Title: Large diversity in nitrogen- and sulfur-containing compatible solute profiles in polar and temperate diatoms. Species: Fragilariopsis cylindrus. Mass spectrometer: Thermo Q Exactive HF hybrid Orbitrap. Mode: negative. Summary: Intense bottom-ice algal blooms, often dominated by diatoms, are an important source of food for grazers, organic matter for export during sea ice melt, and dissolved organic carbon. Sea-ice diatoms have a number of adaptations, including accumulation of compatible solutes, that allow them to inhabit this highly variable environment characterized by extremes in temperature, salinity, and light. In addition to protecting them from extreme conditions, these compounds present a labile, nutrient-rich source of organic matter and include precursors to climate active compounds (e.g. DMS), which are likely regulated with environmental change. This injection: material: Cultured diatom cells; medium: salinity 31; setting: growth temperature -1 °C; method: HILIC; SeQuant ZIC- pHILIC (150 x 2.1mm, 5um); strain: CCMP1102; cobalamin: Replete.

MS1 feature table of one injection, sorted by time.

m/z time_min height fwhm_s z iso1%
61.005 14.47 2.4e5 20 - -
213.074 14.47 2.3e5 21 - -
117.018 14.47 2.2e5 16 - -
157.051 14.49 5.4e5 16 - -
123.055 14.49 5.1e5 14 - -
124.051 14.49 5.0e5 11 - -
186.078 14.49 4.3e5 7 - -
133.040 14.49 2.4e5 13 - -
234.872 14.49 1.9e5 20 - -
238.870 14.49 1.8e5 21 - -
137.035 14.49 1.7e5 16 - -
165.077 14.49 1.3e5 12 - -
146.024 14.49 1.1e5 22 - -
180.958 14.50 1.2e5 9 - -
115.075 14.52 1.4e5 70 - -
157.011 14.52 9.2e4 7 - -
82.029 14.53 7.3e5 18 - -
134.035 14.53 7.0e5 10 - -
133.051 14.53 6.4e5 9 - -
118.040 14.53 6.2e5 7 - -
65.997 14.53 6.0e5 11 - -
110.035 14.53 5.6e5 11 - -
147.067 14.53 5.1e5 8 - -
175.062 14.53 4.7e5 7 - -
90.009 14.53 4.4e5 12 - -
149.046 14.53 4.2e5 9 - -
111.055 14.53 4.1e5 18 - -
99.019 14.53 3.8e5 11 - -
93.008 14.53 3.7e5 9 - -
108.019 14.53 3.7e5 8 - -
121.040 14.53 3.3e5 20 - -
189.078 14.53 3.2e5 8 - -
187.062 14.53 3.1e5 9 - -
177.078 14.53 3.1e5 9 - -
111.019 14.53 2.8e5 7 - -
144.056 14.53 2.8e5 18 - -
69.008 14.53 2.7e5 10 - -
190.073 14.53 2.6e5 8 - -
135.055 14.53 2.6e5 8 - -
216.089 14.53 2.5e5 6 - -
161.046 14.53 2.4e5 9 - -
166.061 14.53 2.3e5 7 - -
113.035 14.53 2.1e5 14 - -
146.071 14.53 2.1e5 31 - -
116.024 14.53 2.1e5 14 - -
146.035 14.53 2.1e5 9 - -
172.062 14.53 2.1e5 8 - -
134.071 14.53 2.1e5 9 - -
119.024 14.53 1.9e5 15 - -
173.083 14.53 1.9e5 22 - -
96.056 14.53 1.8e5 24 - -
94.029 14.53 1.7e5 8 - -
110.043 14.53 1.6e5 25 - -
156.056 14.53 1.5e5 9 - -
201.078 14.53 1.4e5 27 - -
191.093 14.53 1.4e5 9 - -
82.040 14.55 6.0e5 15 - -
159.067 14.57 4.3e5 16 - -
386.034 14.57 1.9e5 10 - -
108.056 14.57 1.8e5 14 - -
60.979 14.61 2.4e5 18 - -
95.979 14.61 1.9e5 99 - -
283.265 14.63 3.4e5 19 - -
60.957 14.63 2.2e5 7 - -
214.080 14.63 1.8e5 8 - -
899.289 14.63 1.7e5 16 - -
114.935 14.63 1.7e5 19 - -
579.290 14.63 1.4e5 17 - -
97.958 14.66 2.2e5 6 - -
537.268 14.66 2.1e5 22 - -
99.925 14.66 1.8e5 22 - -
172.062 14.69 1.9e5 12 - -
101.023 14.69 1.8e5 32 - -
60.869 14.71 5.7e5 41 - -
61.027 14.71 3.0e5 31 - -
214.080 14.72 2.4e5 23 - -
112.998 14.74 1.4e5 10 - -
238.879 14.74 9.5e4 12 - -
80.011 14.75 9.0e4 13 - -
213.074 14.77 1.8e5 6 - -
158.934 14.77 1.2e5 44 - -
237.871 14.77 7.7e4 8 - -
60.973 14.79 1.2e5 7 - -
156.942 14.79 1.2e5 13 - -
60.978 14.80 2.6e5 17 - -
61.005 14.80 2.3e5 13 - -
227.427 14.82 2.1e5 13 - -
101.060 14.82 1.3e5 12 - -
100.039 14.82 1.2e5 21 - -
87.019 14.83 1.4e5 61 - -
88.003 14.83 1.2e5 33 - -
339.904 14.83 1.2e5 17 - -
205.159 14.85 5.6e5 436 - -
61.017 14.85 4.9e5 15 - -
172.957 14.85 1.0e5 7 - -
194.905 14.87 2.3e5 30 - -
237.125 14.87 1.0e5 12 - -
139.050 14.87 9.7e4 11 - -
61.115 14.88 5.2e5 15 - -
172.976 14.88 1.4e5 40 - -
176.932 14.91 2.6e5 51 - -
60.974 14.93 1.5e5 32 - -
98.963 14.93 1.1e5 9 - -
227.427 14.96 2.1e5 74 - -
216.909 14.96 9.9e4 5 - -
136.051 14.98 6.7e5 5 - -
122.035 14.98 5.5e5 5 - -
60.978 14.98 2.0e5 17 - -
160.051 14.98 1.8e5 13 - -
210.078 14.98 1.0e5 5 - -
114.935 15.01 1.7e5 22 - -
61.027 15.03 3.0e5 11 - -
166.054 15.03 2.1e5 127 - -
96.968 15.03 1.9e5 16 - -
61.010 15.04 1.8e5 14 - -
115.039 15.04 1.1e5 20 - -
87.044 15.06 1.2e5 7 - -
156.942 15.06 1.1e5 16 - -
149.008 15.06 9.0e4 5 - -
108.019 15.08 7.1e5 10 - -
95.024 15.08 6.5e5 7 - -
90.009 15.08 6.5e5 8 - -
107.043 15.08 6.4e5 7 - -
124.051 15.08 6.4e5 6 - -
65.997 15.08 6.0e5 8 - -
111.019 15.08 3.4e5 21 - -
108.056 15.08 3.1e5 7 - -
173.082 15.08 2.8e5 12 - -
125.035 15.08 2.7e5 27 - -
214.081 15.08 2.5e5 57 - -
172.062 15.08 2.5e5 17 - -
96.056 15.08 2.4e5 20 - -
138.030 15.08 2.2e5 7 - -
139.050 15.08 2.2e5 12 - -
119.024 15.08 2.1e5 17 - -
89.013 15.08 1.9e5 8 - -
94.029 15.08 1.9e5 11 - -
133.059 15.08 1.6e5 16 - -
120.019 15.08 1.5e5 19 - -
101.060 15.08 1.4e5 19 - -
72.008 15.08 1.4e5 9 - -
237.125 15.08 1.3e5 9 - -
148.952 15.08 1.1e5 18 - -
61.008 15.09 2.5e5 21 - -
206.163 15.09 1.4e5 7 - -
227.432 15.11 1.4e5 8 - -
157.011 15.11 1.2e5 9 - -
112.039 15.12 1.2e5 13 - -
82.040 15.14 6.7e5 7 - -
84.008 15.14 1.6e5 52 - -
171.011 15.14 1.5e5 13 - -
161.082 15.14 1.1e5 5 - -
100.039 15.15 1.3e5 25 - -
502.264 15.17 4.9e5 26 1 31
117.928 15.17 1.8e5 13 - -
143.107 15.17 1.1e5 24 - -
132.029 15.17 7.0e4 9 - -
544.285 15.20 3.6e5 24 - -
60.973 15.20 1.4e5 9 - -
82.029 15.22 7.2e5 5 - -
81.045 15.22 7.1e5 7 - -
105.045 15.22 7.0e5 5 - -
123.055 15.22 6.8e5 4 - -
121.051 15.22 6.8e5 5 - -
107.024 15.22 6.8e5 5 - -
130.040 15.22 6.4e5 11 - -
150.066 15.22 6.4e5 13 - -
171.067 15.22 6.3e5 15 - -
118.040 15.22 6.3e5 4 - -
110.035 15.22 6.2e5 4 - -
133.051 15.22 5.8e5 5 - -
157.051 15.22 5.6e5 5 - -
186.078 15.22 5.1e5 7 - -
95.024 15.22 5.0e5 11 - -
147.067 15.22 5.0e5 11 - -
159.067 15.22 4.8e5 5 - -
149.046 15.22 4.4e5 5 - -
86.024 15.22 4.3e5 11 - -
175.062 15.22 4.2e5 5 - -
111.055 15.22 4.2e5 4 - -
162.066 15.22 4.0e5 4 - -
93.008 15.22 4.0e5 6 - -
138.066 15.22 3.8e5 13 - -
189.078 15.22 3.7e5 13 - -
177.077 15.22 3.7e5 15 - -
121.040 15.22 3.7e5 5 - -
161.046 15.22 3.2e5 10 - -
202.073 15.22 3.0e5 8 - -
198.078 15.22 3.0e5 6 - -
173.046 15.22 3.0e5 7 - -
190.073 15.22 3.0e5 9 - -
116.024 15.22 2.9e5 4 - -
137.035 15.22 2.8e5 13 - -
67.029 15.22 2.7e5 12 - -
152.046 15.22 2.6e5 5 - -
144.056 15.22 2.6e5 13 - -
187.062 15.22 2.6e5 7 - -
146.035 15.22 2.5e5 12 - -
146.071 15.22 2.3e5 28 - -
134.071 15.22 2.2e5 23 - -
